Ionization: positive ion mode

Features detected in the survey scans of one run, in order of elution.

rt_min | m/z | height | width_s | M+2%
4.05 | 664.052 | 6.4e1 | 4 | -
4.05 | 665.056 | 5.7e1 | 2 | -
4.05 | 619.054 | 5.4e1 | 4 | -
4.05 | 592.093 | 5.0e1 | 3 | -
4.05 | 310.032 | 2.4e1 | 2 | -
4.06 | 452.214 | 6.1e1 | 4 | -
4.06 | 272.103 | 5.1e1 | 4 | -
4.06 | 603.104 | 4.2e1 | 3 | -
4.06 | 588.120 | 3.6e1 | 4 | -
4.07 | 445.100 | 4.8e1 | 3 | -
4.07 | 1697.442 | 2.7e1 | 3 | -
4.08 | 1521.242 | 6.5e1 | 2 | -
4.09 | 434.006 | 8.3e1 | 3 | 38
4.09 | 788.221 | 5.2e1 | 3 | -
4.09 | 701.070 | 2.9e1 | 4 | -
4.09 | 503.177 | 2.1e1 | 2 | -
4.12 | 610.246 | 8.2e1 | 6 | -
4.13 | 151.035 | 6.8e1 | 3 | -
4.13 | 481.092 | 3.7e1 | 4 | -
4.14 | 471.079 | 4.1e1 | 3 | -
4.14 | 1066.146 | 2.2e1 | 3 | -
4.14 | 1035.211 | 1.6e1 | 3 | -
4.15 | 883.901 | 1.6e1 | 3 | -
4.16 | 618.044 | 7.3e1 | 5 | -
4.16 | 1151.258 | 6.1e1 | 5 | -
4.16 | 445.103 | 3.6e1 | 2 | -
4.16 | 330.546 | 2.7e1 | 5 | -
4.16 | 665.065 | 2.6e1 | 2 | -
4.16 | 461.247 | 2.0e1 | 4 | -
4.16 | 141.053 | 1.8e1 | 3 | -
4.16 | 775.155 | 1.4e1 | 4 | -
4.17 | 1183.187 | 8.1e1 | 3 | -
4.17 | 1694.418 | 6.0e1 | 3 | -
4.17 | 619.065 | 4.8e1 | 5 | -
4.17 | 958.109 | 1.7e1 | 2 | -
4.17 | 582.132 | 1.6e1 | 4 | -
4.18 | 593.123 | 5.0e1 | 5 | -
4.18 | 566.860 | 4.1e1 | 5 | -
4.19 | 700.362 | 2.3e1 | 3 | -
4.19 | 337.043 | 2.2e1 | 3 | -
4.19 | 113.962 | 3.7e1 | 8 | -
4.20 | 644.271 | 2.0e1 | 3 | -
4.21 | 159.096 | 4.1e1 | 5 | -
4.22 | 577.141 | 4.2e1 | 3 | -
4.22 | 177.049 | 1.8e1 | 5 | -
4.23 | 158.959 | 7.4e1 | 10 | -
4.23 | 634.209 | 6.9e1 | 5 | -
4.23 | 757.201 | 5.5e1 | 6 | -
4.23 | 130.962 | 3.6e1 | 10 | -
4.23 | 186.950 | 2.6e1 | 8 | -
4.25 | 158.956 | 7.8e1 | 6 | -
4.25 | 113.959 | 4.0e1 | 3 | -
4.25 | 612.143 | 4.0e1 | 5 | -
4.25 | 340.062 | 2.1e1 | 4 | -
4.25 | 330.240 | 2.0e1 | 5 | -
4.26 | 237.183 | 8.4e1 | 4 | -
4.27 | 593.138 | 4.6e1 | 7 | -
4.28 | 650.063 | 5.4e1 | 3 | -
4.28 | 1246.195 | 2.3e1 | 4 | -
4.29 | 651.068 | 4.9e1 | 3 | -
4.29 | 633.101 | 4.8e1 | 4 | -
4.29 | 341.119 | 2.1e1 | 4 | -
4.30 | 1211.275 | 8.3e1 | 3 | -
4.30 | 614.117 | 2.7e1 | 3 | -
4.30 | 1836.351 | 3.8e1 | 3 | 74
4.31 | 536.210 | 5.7e1 | 3 | -
4.31 | 435.204 | 2.3e1 | 4 | -
4.32 | 157.999 | 1.6e1 | 5 | -
4.34 | 130.961 | 3.5e1 | 8 | -
4.34 | 141.955 | 3.0e1 | 23 | -
4.35 | 113.961 | 4.9e1 | 7 | -
4.35 | 209.078 | 1.7e1 | 4 | -
4.35 | 535.131 | 4.4e1 | 3 | -
4.36 | 579.164 | 4.1e1 | 3 | -
4.38 | 395.088 | 7.7e1 | 2 | -
4.38 | 779.162 | 5.6e1 | 3 | -
4.39 | 566.153 | 7.3e1 | 4 | -
4.39 | 197.076 | 7.0e1 | 3 | -
4.39 | 811.096 | 6.8e1 | 4 | -
4.39 | 105.028 | 5.1e1 | 4 | -
4.39 | 755.159 | 4.4e1 | 4 | -
4.39 | 130.966 | 3.2e1 | 3 | -
4.39 | 758.590 | 2.6e1 | 3 | -
4.39 | 147.042 | 1.7e1 | 5 | -
4.40 | 449.095 | 1.8e1 | 3 | -
4.41 | 1381.331 | 5.8e1 | 3 | -
4.42 | 623.106 | 4.3e1 | 3 | -
4.42 | 809.158 | 3.5e1 | 4 | -
4.42 | 793.421 | 1.6e1 | 4 | -
4.42 | 835.161 | 1.5e1 | 4 | -
4.43 | 1303.237 | 8.3e1 | 3 | -
4.43 | 624.134 | 7.9e1 | 4 | -
4.43 | 819.166 | 7.1e1 | 3 | -
4.43 | 1249.326 | 5.6e1 | 2 | -
4.43 | 801.170 | 3.7e1 | 3 | -
4.43 | 841.101 | 3.7e1 | 5 | -
4.43 | 840.096 | 3.3e1 | 5 | -
4.43 | 559.037 | 3.2e1 | 3 | -
4.43 | 651.601 | 1.8e1 | 4 | -
4.43 | 568.247 | 1.7e1 | 4 | -
4.43 | 682.084 | 1.7e1 | 3 | -
4.44 | 219.096 | 5.7e1 | 3 | -
4.44 | 1465.273 | 3.7e1 | 4 | -
4.46 | 804.409 | 2.8e1 | 5 | -
4.46 | 209.073 | 1.8e1 | 5 | -
4.47 | 112.014 | 1.6e1 | 4 | -
4.48 | 579.151 | 7.6e1 | 8 | -
4.48 | 593.131 | 6.3e1 | 12 | -
4.48 | 155.031 | 2.6e1 | 4 | -
4.49 | 737.052 | 7.9e1 | 3 | -
4.49 | 737.395 | 4.6e1 | 4 | -
4.49 | 130.963 | 3.6e1 | 6 | -
4.49 | 339.063 | 3.1e1 | 3 | -
4.51 | 737.722 | 2.7e1 | 4 | -
4.51 | 515.230 | 1.5e1 | 4 | -
4.52 | 113.960 | 4.5e1 | 5 | -
4.52 | 497.207 | 1.7e1 | 5 | -
4.52 | 801.194 | 7.1e1 | 5 | -
4.52 | 577.138 | 5.3e1 | 3 | -
4.53 | 682.116 | 7.6e1 | 5 | -
4.53 | 358.296 | 1.9e1 | 4 | -
4.53 | 667.094 | 1.8e1 | 5 | -
4.54 | 332.210 | 7.3e1 | 3 | -
4.54 | 597.151 | 4.6e1 | 6 | -
4.54 | 201.120 | 2.0e1 | 3 | -
4.55 | 612.143 | 1.8e1 | 4 | -
4.56 | 147.039 | 2.9e1 | 3 | -
4.57 | 141.953 | 2.4e1 | 3 | -
4.57 | 480.216 | 2.9e1 | 6 | -
4.58 | 128.948 | 4.0e1 | 5 | -
4.58 | 610.162 | 2.7e1 | 3 | -
4.59 | 141.957 | 2.7e1 | 7 | -
4.60 | 579.165 | 5.1e1 | 3 | -
4.61 | 111.013 | 2.8e1 | 12 | -
4.62 | 462.249 | 1.9e1 | 4 | -
4.63 | 370.235 | 5.0e1 | 4 | -
4.64 | 193.078 | 1.9e1 | 4 | -
4.64 | 672.183 | 1.6e1 | 2 | -
4.65 | 233.073 | 5.8e1 | 3 | -
4.65 | 575.124 | 2.1e1 | 4 | -
4.66 | 137.055 | 6.7e1 | 4 | -
4.66 | 559.138 | 4.7e1 | 4 | -
4.68 | 596.146 | 6.2e1 | 5 | -
4.69 | 577.136 | 8.1e1 | 7 | -
4.69 | 165.050 | 7.9e1 | 3 | -
4.70 | 313.137 | 4.0e1 | 3 | -
4.71 | 821.235 | 1.7e1 | 4 | -
4.72 | 423.118 | 1.5e1 | 6 | -
4.73 | 578.158 | 3.4e1 | 5 | -
4.73 | 533.179 | 1.5e1 | 3 | -
4.74 | 186.948 | 3.7e1 | 5 | -
4.74 | 371.141 | 1.5e1 | 3 | -
4.74 | 128.948 | 4.0e1 | 4 | -
4.74 | 735.876 | 3.1e1 | 4 | -
4.74 | 287.050 | 2.6e1 | 4 | -
4.75 | 831.214 | 5.7e1 | 4 | -
4.75 | 340.075 | 4.2e1 | 3 | -
4.76 | 130.964 | 4.8e1 | 22 | -
4.76 | 344.243 | 4.6e1 | 3 | -
4.76 | 111.015 | 3.4e1 | 11 | -
4.78 | 596.161 | 4.9e1 | 10 | -
4.79 | 626.267 | 1.9e1 | 5 | -
4.80 | 393.206 | 1.5e1 | 4 | -
4.82 | 207.059 | 5.5e1 | 4 | -
4.82 | 112.013 | 1.6e1 | 18 | -
4.83 | 141.958 | 3.8e1 | 4 | -
4.83 | 758.352 | 2.8e1 | 5 | -
4.84 | 624.260 | 3.7e1 | 3 | -
4.85 | 854.112 | 6.2e1 | 5 | -
4.85 | 195.059 | 3.3e1 | 4 | -
4.85 | 857.120 | 2.4e1 | 3 | -
4.85 | 827.653 | 2.0e1 | 4 | -
4.85 | 429.062 | 1.9e1 | 3 | -
4.85 | 851.216 | 1.4e1 | 3 | -
4.85 | 1625.321 | 4.2e1 | 3 | -
4.85 | 1624.297 | 3.4e1 | 5 | -
4.85 | 1134.170 | 2.6e1 | 2 | -
4.85 | 808.610 | 2.2e1 | 2 | -
4.85 | 148.048 | 1.7e1 | 3 | -
4.86 | 1541.390 | 6.9e1 | 5 | -
4.86 | 211.128 | 4.4e1 | 5 | -
4.86 | 1543.411 | 2.9e1 | 4 | -
4.86 | 771.617 | 2.2e1 | 3 | -
4.87 | 1572.377 | 6.5e1 | 4 | -
4.87 | 1565.293 | 2.5e1 | 4 | -
4.87 | 787.187 | 2.2e1 | 8 | -
4.88 | 1595.319 | 7.0e1 | 5 | -
4.88 | 797.643 | 2.8e1 | 4 | -
4.88 | 414.062 | 2.1e1 | 4 | -
4.89 | 773.708 | 7.2e1 | 5 | -
4.90 | 785.169 | 3.0e1 | 5 | -
4.90 | 479.094 | 1.7e1 | 4 | -
4.91 | 128.950 | 4.2e1 | 7 | -
4.91 | 641.175 | 2.6e1 | 3 | -
4.91 | 542.152 | 1.5e1 | 3 | -
4.92 | 677.155 | 4.4e1 | 3 | -
4.92 | 128.946 | 3.9e1 | 7 | -
4.92 | 596.147 | 3.3e1 | 4 | -
4.93 | 463.112 | 4.7e1 | 5 | -
4.93 | 663.275 | 1.8e1 | 4 | -
